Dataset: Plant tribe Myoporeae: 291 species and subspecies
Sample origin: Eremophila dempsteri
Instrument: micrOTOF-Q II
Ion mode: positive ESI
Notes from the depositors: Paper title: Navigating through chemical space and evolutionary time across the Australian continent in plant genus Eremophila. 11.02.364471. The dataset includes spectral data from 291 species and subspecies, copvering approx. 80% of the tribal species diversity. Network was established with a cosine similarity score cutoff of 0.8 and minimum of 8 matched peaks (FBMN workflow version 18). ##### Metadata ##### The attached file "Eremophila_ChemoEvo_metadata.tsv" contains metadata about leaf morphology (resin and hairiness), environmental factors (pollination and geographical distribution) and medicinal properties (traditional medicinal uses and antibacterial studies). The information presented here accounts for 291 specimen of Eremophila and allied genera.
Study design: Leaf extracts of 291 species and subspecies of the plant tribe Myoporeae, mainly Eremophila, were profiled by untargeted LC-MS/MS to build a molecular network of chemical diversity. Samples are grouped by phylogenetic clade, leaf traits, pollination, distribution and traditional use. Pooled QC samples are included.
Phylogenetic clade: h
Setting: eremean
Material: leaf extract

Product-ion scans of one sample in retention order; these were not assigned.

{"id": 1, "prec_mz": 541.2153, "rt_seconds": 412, "Mz": [67.052, 81.072, 93.070, 97.028, 107.090, 121.063, 121.101, 122.103, 123.114, 125.064, 127.033, 131.054, 133.100, 149.062, 149.098, 151.124, 167.069, 167.107, 168.109, 175.043, 177.056, 178.061, 195.064, 253.167, 255.074, 311.143, 325.132, 339.106], "I": [5, 7, 8, 9, 6, 6, 100, 9, 12, 9, 7, 5, 5, 13, 40, 5, 6, 38, 6, 7, 60, 7, 12, 6, 5, 7, 9, 7]}

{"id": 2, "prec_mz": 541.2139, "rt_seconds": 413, "Mz": [91.055, 93.072, 105.030, 119.082, 121.101, 122.104, 123.114, 125.062, 127.040, 147.079, 149.057, 149.097, 150.097, 165.106, 167.106, 168.106, 175.041, 177.056, 178.061, 195.064, 196.067, 199.080, 245.107, 251.149, 283.162, 311.148, 312.235, 329.158], "I": [7, 8, 7, 6, 100, 12, 22, 8, 8, 9, 20, 66, 16, 8, 53, 8, 10, 73, 11, 33, 8, 7, 7, 8, 7, 11, 8, 7]}

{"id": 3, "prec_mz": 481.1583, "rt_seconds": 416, "Mz": [83.051, 85.028, 97.027, 105.034, 109.025, 123.044, 124.080, 127.039, 142.090, 145.051, 149.099, 151.074, 163.038, 166.065, 167.111, 177.055, 178.067, 179.072, 197.080, 198.080, 215.086, 249.078, 250.082, 266.864, 267.090, 317.069, 318.080, 329.158], "I": [6, 16, 5, 100, 10, 22, 8, 10, 8, 11, 13, 10, 6, 6, 9, 13, 6, 23, 31, 6, 8, 35, 14, 6, 42, 8, 5, 6]}

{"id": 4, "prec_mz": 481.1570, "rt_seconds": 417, "Mz": [77.037, 97.028, 99.045, 105.033, 106.037, 107.090, 109.030, 109.065, 123.045, 124.075, 127.042, 142.090, 145.048, 151.073, 161.060, 165.060, 177.058, 179.069, 180.070, 197.081, 198.087, 215.092, 249.076, 250.078, 267.087, 317.065, 318.113, 445.144], "I": [8, 11, 4, 100, 10, 5, 9, 4, 16, 10, 17, 10, 17, 7, 6, 5, 10, 25, 7, 54, 7, 11, 83, 11, 42, 5, 6, 6]}

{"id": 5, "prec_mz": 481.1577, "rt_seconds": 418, "Mz": [69.032, 81.032, 85.029, 97.028, 105.034, 106.040, 109.028, 109.064, 123.044, 127.038, 145.052, 149.096, 149.125, 151.074, 177.055, 179.072, 180.072, 197.084, 198.084, 215.089, 249.075, 250.082, 267.087, 268.087], "I": [6, 6, 6, 14, 100, 5, 10, 6, 22, 24, 11, 4, 4, 5, 7, 29, 4, 41, 8, 13, 62, 7, 48, 5]}

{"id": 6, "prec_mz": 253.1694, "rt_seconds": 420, "Mz": [81.069, 85.028, 93.069, 95.087, 105.072, 107.085, 109.065, 109.102, 111.079, 119.088, 121.100, 123.116, 125.097, 131.049, 131.084, 133.102, 135.080, 135.122, 147.119, 149.132, 157.099, 161.097, 175.113, 175.148, 177.129, 189.163, 199.165, 217.163], "I": [29, 11, 21, 18, 14, 36, 34, 13, 12, 23, 16, 44, 25, 19, 11, 33, 23, 13, 18, 22, 21, 100, 22, 20, 11, 41, 11, 28]}

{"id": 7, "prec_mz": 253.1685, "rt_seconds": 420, "Mz": [81.070, 91.055, 95.085, 105.070, 107.084, 109.064, 109.101, 111.079, 119.087, 121.099, 123.116, 125.096, 131.048, 131.086, 133.102, 135.082, 135.117, 145.104, 147.119, 149.132, 157.102, 161.096, 162.099, 175.109, 177.127, 189.166, 199.147, 217.156], "I": [24, 11, 21, 18, 27, 22, 15, 9, 17, 12, 35, 27, 13, 12, 29, 13, 16, 9, 16, 9, 20, 100, 16, 18, 9, 27, 12, 24]}

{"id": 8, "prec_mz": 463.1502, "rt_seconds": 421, "Mz": [69.033, 81.036, 85.029, 97.027, 105.034, 106.042, 109.029, 109.067, 121.064, 123.043, 127.041, 130.119, 147.049, 149.096, 165.050, 179.071, 180.079, 197.084, 197.133, 198.088, 249.074, 249.161, 250.080, 267.087, 268.088, 301.075], "I": [6, 9, 9, 15, 100, 8, 5, 8, 5, 17, 18, 6, 14, 5, 7, 31, 5, 66, 6, 14, 39, 5, 9, 26, 5, 16]}

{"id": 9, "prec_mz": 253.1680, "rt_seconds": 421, "Mz": [69.069, 81.068, 83.049, 91.053, 93.068, 95.085, 105.070, 107.085, 109.064, 109.102, 111.081, 119.086, 121.100, 123.118, 125.097, 131.085, 133.102, 135.080, 135.113, 147.115, 149.130, 157.101, 159.118, 161.096, 162.098, 175.112, 189.166, 217.157], "I": [11, 40, 13, 11, 25, 15, 17, 48, 34, 17, 14, 18, 21, 35, 24, 15, 37, 15, 28, 12, 17, 12, 13, 100, 12, 20, 27, 36]}

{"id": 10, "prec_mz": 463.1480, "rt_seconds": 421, "Mz": [81.034, 83.042, 85.028, 97.028, 105.033, 106.032, 109.030, 123.044, 127.039, 133.064, 147.043, 148.063, 151.078, 155.105, 161.059, 163.108, 179.076, 195.090, 197.082, 198.087, 207.071, 231.110, 249.078, 267.087, 301.075], "I": [7, 6, 14, 12, 100, 7, 14, 13, 11, 8, 11, 6, 8, 5, 10, 5, 21, 5, 71, 5, 6, 6, 37, 25, 13]}

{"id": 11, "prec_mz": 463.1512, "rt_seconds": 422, "Mz": [85.028, 97.029, 101.028, 105.033, 106.040, 109.027, 110.072, 123.046, 127.040, 147.044, 151.078, 177.050, 179.072, 180.071, 197.082, 198.080, 226.264, 249.078, 250.073, 267.086, 301.077], "I": [4, 9, 6, 100, 8, 7, 4, 18, 9, 9, 9, 5, 21, 6, 54, 11, 9, 31, 7, 23, 6]}

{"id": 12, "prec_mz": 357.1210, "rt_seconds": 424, "Mz": [123.046, 137.061, 138.063, 143.050, 151.039, 152.038, 177.055, 203.092, 205.090, 327.122], "I": [8, 100, 9, 7, 12, 4, 8, 6, 6, 18]}

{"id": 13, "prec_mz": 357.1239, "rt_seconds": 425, "Mz": [111.117, 123.043, 137.060, 138.063, 151.040, 151.084, 175.070, 177.061, 205.085, 327.117, 328.141], "I": [5, 8, 100, 13, 13, 10, 9, 12, 7, 11, 6]}

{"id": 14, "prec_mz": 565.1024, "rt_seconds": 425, "Mz": [71.057, 85.028, 109.027, 127.039, 127.075, 145.048, 159.031, 177.060, 317.064, 318.063], "I": [5, 5, 8, 18, 6, 7, 9, 5, 100, 17]}

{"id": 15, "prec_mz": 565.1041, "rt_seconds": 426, "Mz": [69.034, 73.027, 85.028, 109.029, 127.040, 145.047, 147.030, 159.026, 177.055, 253.177, 317.066, 318.064], "I": [4, 4, 10, 7, 11, 9, 4, 4, 11, 4, 100, 20]}

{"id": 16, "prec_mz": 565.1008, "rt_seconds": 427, "Mz": [85.026, 97.026, 99.043, 105.021, 109.027, 127.038, 145.047, 159.027, 177.057, 231.051, 317.064, 318.068, 319.081], "I": [4, 4, 4, 6, 8, 14, 6, 6, 6, 6, 100, 18, 5]}

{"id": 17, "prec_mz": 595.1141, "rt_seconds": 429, "Mz": [85.029, 105.020, 109.027, 127.046, 159.028, 163.047, 231.056, 347.077, 348.076, 349.083, 353.121], "I": [16, 6, 11, 6, 6, 6, 5, 100, 6, 5, 4]}

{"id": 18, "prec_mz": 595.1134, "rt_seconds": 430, "Mz": [97.029, 109.026, 127.040, 145.054, 159.038, 163.035, 231.087, 347.077, 348.084, 349.082], "I": [4, 11, 8, 7, 10, 5, 4, 100, 17, 6]}

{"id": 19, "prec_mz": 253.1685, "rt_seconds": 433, "Mz": [69.070, 79.053, 81.071, 85.066, 93.071, 95.086, 105.070, 107.086, 109.066, 109.102, 119.085, 121.100, 123.118, 131.047, 131.083, 133.102, 135.118, 145.099, 147.118, 149.095, 149.132, 159.116, 173.132, 175.152, 177.128, 189.165, 193.161, 217.158], "I": [20, 18, 36, 23, 50, 61, 39, 75, 17, 56, 55, 41, 22, 19, 19, 56, 34, 20, 44, 17, 53, 57, 29, 33, 24, 54, 100, 20]}

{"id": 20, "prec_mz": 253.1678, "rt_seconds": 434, "Mz": [67.054, 69.069, 81.069, 83.085, 93.069, 95.086, 105.071, 107.086, 109.064, 109.101, 119.085, 121.100, 123.116, 131.087, 133.102, 135.117, 147.116, 149.096, 149.134, 159.117, 161.136, 173.133, 175.116, 175.148, 177.126, 189.164, 193.160, 194.164], "I": [16, 20, 25, 26, 39, 49, 37, 82, 19, 39, 61, 42, 25, 25, 50, 25, 34, 22, 37, 51, 17, 36, 18, 37, 41, 56, 100, 16]}

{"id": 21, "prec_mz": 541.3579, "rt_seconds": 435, "Mz": [121.100, 123.120, 147.115, 149.093, 167.108, 169.127, 177.056, 179.071, 191.145, 197.079, 201.160, 209.157, 219.173, 220.175, 233.152, 235.163, 237.185, 238.190, 251.166, 252.174, 253.174, 255.194, 269.174, 270.182, 293.137, 311.148, 327.167, 507.235], "I": [50, 8, 9, 36, 40, 14, 34, 25, 35, 27, 23, 33, 86, 15, 13, 12, 92, 12, 73, 10, 22, 35, 100, 15, 8, 10, 10, 9]}

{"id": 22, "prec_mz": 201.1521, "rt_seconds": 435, "Mz": [91.052, 95.107, 105.070, 117.071, 129.076, 130.079, 131.090, 143.084, 144.092, 145.102, 159.119, 160.126], "I": [8, 5, 18, 9, 10, 14, 9, 8, 8, 100, 24, 6]}

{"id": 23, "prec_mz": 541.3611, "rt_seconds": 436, "Mz": [81.070, 95.087, 121.103, 123.118, 149.098, 167.108, 169.119, 177.054, 179.069, 191.142, 195.064, 197.080, 201.167, 209.153, 219.175, 220.180, 233.151, 237.184, 238.187, 251.163, 252.167, 253.181, 255.197, 269.176, 270.180, 311.147, 327.155, 507.236], "I": [11, 10, 59, 18, 37, 20, 10, 28, 36, 33, 7, 26, 15, 32, 69, 11, 15, 93, 8, 75, 10, 21, 42, 100, 22, 10, 8, 10]}

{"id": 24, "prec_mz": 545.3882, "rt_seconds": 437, "Mz": [121.101, 149.094, 167.106, 177.050, 179.071, 197.082, 201.164, 219.177, 220.181, 237.186, 238.186, 255.195, 256.202, 284.172, 311.150], "I": [23, 10, 15, 9, 12, 6, 15, 57, 6, 100, 20, 19, 8, 4, 4]}

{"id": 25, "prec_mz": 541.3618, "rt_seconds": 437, "Mz": [97.027, 121.101, 122.103, 123.115, 139.114, 149.095, 167.109, 169.119, 177.057, 179.070, 191.143, 193.129, 197.081, 201.163, 209.151, 219.174, 220.170, 233.150, 237.185, 238.194, 251.165, 253.178, 255.198, 269.176, 270.179, 311.148, 327.159, 507.210], "I": [9, 100, 14, 19, 9, 51, 60, 10, 41, 55, 31, 12, 28, 20, 23, 72, 9, 12, 55, 13, 53, 16, 25, 77, 17, 17, 13, 13]}

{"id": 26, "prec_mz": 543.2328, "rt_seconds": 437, "Mz": [121.101, 122.104, 123.115, 131.084, 149.096, 150.098, 167.107, 168.113, 169.121, 177.055, 179.070, 191.142, 197.082, 201.163, 209.153, 219.175, 220.180, 233.153, 237.184, 238.185, 251.165, 253.178, 255.196, 269.175, 270.182, 311.149, 327.158, 507.220], "I": [97, 11, 16, 9, 46, 8, 42, 9, 10, 31, 47, 12, 28, 15, 12, 47, 9, 11, 100, 11, 23, 9, 33, 28, 7, 16, 12, 12]}

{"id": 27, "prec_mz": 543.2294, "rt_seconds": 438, "Mz": [121.103, 122.103, 123.119, 149.096, 150.100, 151.075, 167.107, 177.054, 179.069, 191.146, 195.066, 197.082, 201.166, 209.147, 219.177, 220.175, 237.185, 238.191, 251.166, 252.166, 253.179, 255.196, 269.178, 283.160, 311.149, 327.164, 329.153, 508.221], "I": [100, 10, 14, 67, 12, 15, 60, 38, 51, 10, 10, 31, 12, 7, 33, 7, 81, 7, 13, 7, 7, 21, 21, 7, 11, 9, 8, 9]}

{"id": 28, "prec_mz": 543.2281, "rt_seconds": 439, "Mz": [81.071, 93.070, 107.083, 121.102, 122.105, 123.119, 149.097, 150.098, 167.106, 168.109, 169.120, 177.054, 179.072, 180.076, 195.074, 197.082, 219.180, 237.186, 251.165, 255.196, 269.182, 284.147, 293.144, 311.146, 327.160, 329.165, 489.212, 507.218], "I": [9, 10, 11, 100, 13, 17, 72, 10, 73, 8, 21, 21, 59, 14, 8, 32, 21, 40, 10, 19, 14, 8, 11, 15, 22, 9, 8, 13]}

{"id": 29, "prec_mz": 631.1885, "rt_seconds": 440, "Mz": [149.098, 303.050, 304.059, 613.201, 614.180], "I": [5, 100, 14, 10, 5]}

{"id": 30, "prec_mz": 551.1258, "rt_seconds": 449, "Mz": [69.031, 81.031, 85.028, 97.026, 109.029, 127.038, 145.051, 177.051, 187.060, 188.063, 347.079, 348.088], "I": [5, 7, 5, 6, 14, 21, 7, 7, 23, 5, 100, 17]}

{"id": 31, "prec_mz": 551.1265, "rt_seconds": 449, "Mz": [85.037, 109.032, 127.038, 187.063, 347.076, 348.076, 349.069], "I": [4, 6, 11, 16, 100, 22, 5]}

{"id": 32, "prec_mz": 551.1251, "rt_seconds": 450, "Mz": [69.034, 109.029, 127.039, 187.059, 347.078, 348.081], "I": [8, 9, 17, 20, 100, 20]}

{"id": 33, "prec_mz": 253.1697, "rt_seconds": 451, "Mz": [67.053, 69.068, 81.071, 91.056, 93.071, 95.087, 105.071, 107.086, 109.101, 111.081, 119.085, 121.101, 133.100, 135.078, 137.094, 145.102, 147.082, 147.116, 149.094, 159.117, 161.098, 173.134, 175.115, 175.146, 189.163, 199.147, 217.159, 235.172], "I": [14, 18, 26, 18, 23, 33, 39, 36, 24, 14, 100, 33, 56, 19, 13, 16, 16, 17, 29, 15, 44, 20, 34, 52, 15, 16, 41, 19]}

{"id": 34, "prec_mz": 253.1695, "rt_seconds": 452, "Mz": [69.072, 81.069, 91.056, 93.070, 95.085, 105.070, 107.086, 109.066, 109.104, 111.080, 119.086, 121.104, 123.084, 133.103, 135.118, 143.088, 147.081, 147.121, 149.098, 157.101, 159.120, 161.097, 173.131, 175.109, 175.148, 189.160, 199.149, 217.159], "I": [22, 41, 14, 24, 62, 68, 48, 23, 30, 20, 100, 30, 17, 78, 25, 24, 24, 16, 25, 14, 15, 66, 14, 55, 51, 14, 20, 55]}

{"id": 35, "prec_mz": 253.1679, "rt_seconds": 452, "Mz": [79.054, 81.073, 91.052, 93.071, 95.086, 105.070, 107.085, 109.064, 109.099, 111.079, 119.086, 121.101, 123.080, 131.086, 133.101, 143.088, 147.079, 147.122, 149.096, 157.102, 159.121, 161.097, 173.135, 175.112, 175.146, 177.125, 199.147, 217.159], "I": [15, 24, 28, 29, 57, 63, 51, 36, 41, 33, 100, 44, 26, 17, 79, 20, 28, 28, 24, 21, 19, 57, 16, 59, 70, 16, 36, 79]}

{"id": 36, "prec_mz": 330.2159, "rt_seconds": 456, "Mz": [81.073, 119.085, 131.084, 133.102, 135.118, 139.113, 147.121, 162.098, 173.135, 175.112, 175.147, 189.161, 190.162, 199.141, 217.161, 218.162, 235.169, 236.169, 253.178, 254.180, 255.144], "I": [5, 14, 8, 9, 6, 4, 7, 6, 6, 9, 28, 14, 5, 8, 27, 7, 100, 11, 90, 8, 5]}

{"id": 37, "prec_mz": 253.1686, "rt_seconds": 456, "Mz": [69.071, 81.069, 91.054, 93.072, 95.087, 105.070, 107.086, 109.101, 117.069, 119.085, 121.100, 123.081, 131.085, 133.101, 135.080, 135.118, 145.100, 147.118, 157.102, 161.095, 173.129, 175.112, 175.149, 189.163, 199.148, 205.160, 217.157, 235.171], "I": [18, 32, 33, 25, 40, 44, 58, 21, 19, 100, 25, 14, 28, 90, 15, 25, 18, 24, 20, 36, 18, 37, 66, 35, 14, 15, 57, 73]}

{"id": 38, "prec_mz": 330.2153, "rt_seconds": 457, "Mz": [93.070, 121.104, 131.082, 133.100, 135.110, 158.097, 175.148, 176.148, 189.161, 199.151, 207.189, 217.156, 235.170, 236.172, 253.182, 254.191], "I": [7, 4, 5, 13, 4, 4, 15, 10, 16, 6, 5, 32, 100, 18, 79, 18]}

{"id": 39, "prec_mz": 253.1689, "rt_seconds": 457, "Mz": [81.069, 91.054, 93.070, 95.086, 97.063, 105.069, 107.086, 109.064, 109.100, 119.086, 120.089, 121.101, 123.080, 131.086, 133.101, 134.105, 135.117, 143.085, 147.118, 157.099, 159.113, 161.095, 175.112, 175.147, 189.163, 199.149, 217.160, 235.169], "I": [30, 40, 41, 36, 15, 48, 41, 17, 21, 100, 17, 29, 17, 24, 74, 18, 33, 15, 30, 22, 15, 24, 21, 61, 56, 25, 54, 77]}

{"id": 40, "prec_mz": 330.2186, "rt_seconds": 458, "Mz": [93.066, 95.084, 107.083, 119.087, 121.107, 131.088, 133.102, 147.123, 149.094, 161.089, 173.132, 175.153, 189.162, 199.156, 217.157, 235.170, 236.170, 253.180, 254.182], "I": [4, 5, 4, 9, 5, 4, 10, 5, 5, 5, 7, 17, 9, 5, 22, 100, 14, 88, 14]}

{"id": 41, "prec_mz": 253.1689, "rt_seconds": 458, "Mz": [69.068, 79.053, 81.070, 91.055, 93.070, 95.085, 105.069, 107.086, 109.065, 109.101, 119.086, 121.102, 131.086, 133.101, 135.080, 135.118, 145.102, 147.116, 157.103, 161.096, 173.131, 175.112, 175.149, 189.165, 192.115, 199.144, 217.159, 235.169], "I": [14, 18, 25, 29, 35, 37, 50, 37, 18, 24, 100, 23, 27, 91, 23, 21, 16, 36, 20, 32, 20, 21, 46, 81, 13, 27, 67, 75]}

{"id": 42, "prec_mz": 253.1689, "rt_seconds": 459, "Mz": [69.069, 79.053, 81.069, 91.055, 93.070, 95.085, 105.072, 107.087, 109.066, 109.101, 119.085, 121.100, 131.086, 133.101, 135.082, 135.115, 145.100, 147.119, 157.104, 161.095, 161.130, 175.114, 175.148, 189.166, 190.168, 199.152, 217.161, 235.172], "I": [15, 11, 23, 26, 17, 29, 31, 36, 20, 16, 66, 22, 14, 72, 16, 13, 14, 34, 12, 27, 17, 16, 44, 100, 16, 21, 55, 39]}

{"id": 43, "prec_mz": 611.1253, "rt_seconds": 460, "Mz": [119.046, 127.036, 147.044, 148.046, 177.052, 291.081, 303.047, 304.057, 309.099], "I": [5, 4, 100, 15, 4, 11, 19, 5, 12]}

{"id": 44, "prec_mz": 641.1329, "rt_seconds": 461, "Mz": [147.044, 148.048, 165.052, 177.053, 291.082, 309.097, 313.124, 333.062, 334.075, 339.126], "I": [100, 20, 8, 9, 14, 17, 5, 35, 5, 7]}

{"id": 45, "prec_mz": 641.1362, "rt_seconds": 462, "Mz": [147.044, 147.111, 148.043, 207.072, 291.088, 292.088, 309.090, 333.066, 334.056], "I": [100, 4, 13, 5, 17, 4, 7, 25, 8]}

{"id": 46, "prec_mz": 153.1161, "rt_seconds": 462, "Mz": [65.039, 67.054, 69.070, 77.040, 79.056, 81.069, 91.056, 93.071, 97.071, 105.070, 107.086, 109.102, 110.105], "I": [8, 39, 11, 8, 11, 19, 13, 11, 5, 5, 7, 100, 8]}

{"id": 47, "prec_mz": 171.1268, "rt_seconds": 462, "Mz": [65.041, 67.055, 69.070, 77.035, 79.056, 81.069, 91.054, 93.070, 94.073, 95.085, 105.072, 107.084, 109.102, 110.104, 135.120], "I": [7, 27, 6, 11, 15, 23, 16, 21, 5, 14, 6, 29, 100, 7, 8]}

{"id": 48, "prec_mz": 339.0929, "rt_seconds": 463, "Mz": [93.068, 95.087, 97.030, 107.087, 109.102, 125.109, 127.046, 135.118, 145.029, 146.030, 147.120, 153.128, 171.137, 177.053, 178.050, 231.143], "I": [6, 7, 8, 6, 80, 7, 6, 16, 31, 12, 6, 62, 27, 100, 8, 6]}

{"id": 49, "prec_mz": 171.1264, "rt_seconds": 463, "Mz": [67.054, 69.068, 77.037, 79.055, 81.070, 91.056, 93.070, 95.085, 107.085, 109.101, 110.107, 135.113], "I": [21, 11, 6, 7, 9, 11, 16, 6, 32, 100, 11, 4]}

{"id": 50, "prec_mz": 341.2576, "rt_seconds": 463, "Mz": [93.073, 95.085, 109.101, 110.106, 111.119, 125.140, 135.116, 145.026, 153.129, 154.131, 171.142], "I": [4, 5, 100, 6, 4, 4, 23, 5, 57, 9, 17]}

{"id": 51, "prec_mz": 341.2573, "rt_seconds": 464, "Mz": [93.071, 95.087, 107.085, 109.101, 110.107, 135.117, 153.127, 154.131, 171.137], "I": [5, 4, 5, 100, 6, 20, 77, 11, 19]}
